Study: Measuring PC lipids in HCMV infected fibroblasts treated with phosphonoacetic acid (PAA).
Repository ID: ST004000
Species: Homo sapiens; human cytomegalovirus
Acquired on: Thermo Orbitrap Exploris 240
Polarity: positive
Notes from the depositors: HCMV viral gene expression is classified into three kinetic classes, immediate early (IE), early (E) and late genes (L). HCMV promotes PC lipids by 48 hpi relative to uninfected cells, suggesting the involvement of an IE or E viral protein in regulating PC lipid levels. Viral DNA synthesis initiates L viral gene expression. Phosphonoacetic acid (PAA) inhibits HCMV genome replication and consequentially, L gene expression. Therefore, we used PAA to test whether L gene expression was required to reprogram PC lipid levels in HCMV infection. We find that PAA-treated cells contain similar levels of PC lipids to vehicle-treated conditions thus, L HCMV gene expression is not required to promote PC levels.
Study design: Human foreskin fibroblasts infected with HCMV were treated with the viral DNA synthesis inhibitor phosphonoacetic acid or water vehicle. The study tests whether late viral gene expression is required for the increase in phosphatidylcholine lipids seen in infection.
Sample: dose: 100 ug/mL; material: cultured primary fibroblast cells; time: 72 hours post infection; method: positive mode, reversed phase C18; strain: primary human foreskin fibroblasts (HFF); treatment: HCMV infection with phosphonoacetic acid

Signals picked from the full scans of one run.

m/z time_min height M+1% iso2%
1083.7504 6.35 2.0e5 - -
864.5740 6.35 2.0e5 - -
834.5034 6.35 1.3e5 - -
826.5946 6.35 1.1e5 - -
922.6393 6.35 9.6e4 - -
1062.6330 6.37 9.3e5 67 -
599.5031 6.37 6.2e5 47 -
1182.6323 6.37 4.1e5 - -
536.2198 6.37 3.9e5 - -
1198.7474 6.37 2.7e5 - -
564.5461 6.37 1.8e5 - -
660.4948 6.37 1.2e5 - -
313.2736 6.38 4.3e5 35 -
793.4968 6.38 4.1e5 - -
731.5223 6.38 2.5e5 - -
850.6528 6.38 2.5e5 57 -
395.3496 6.38 1.9e5 - -
808.6069 6.38 1.5e5 - -
833.4999 6.40 3.4e5 - -
1193.4078 6.40 2.2e5 - -
216.1958 6.40 2.1e5 - -
1193.0751 6.40 2.1e5 - -
534.4516 6.40 1.4e5 - -
277.1799 6.40 1.2e5 - -
236.1727 6.40 8.9e4 - -
926.5749 6.42 6.6e5 72 -
340.3574 6.42 4.1e5 37 -
900.6012 6.42 3.3e5 - -
816.5745 6.43 5.5e5 50 -
748.5492 6.43 5.4e5 28 -
608.4649 6.43 4.5e5 43 -
845.5302 6.43 4.2e5 - -
755.6152 6.43 4.0e5 - -
923.5040 6.43 3.2e5 - -
735.4997 6.43 3.2e5 - -
764.5435 6.43 3.1e5 - -
944.6228 6.43 3.0e5 - -
1065.4883 6.43 2.7e5 - -
765.5448 6.43 2.5e5 - -
604.4488 6.43 1.3e5 - -
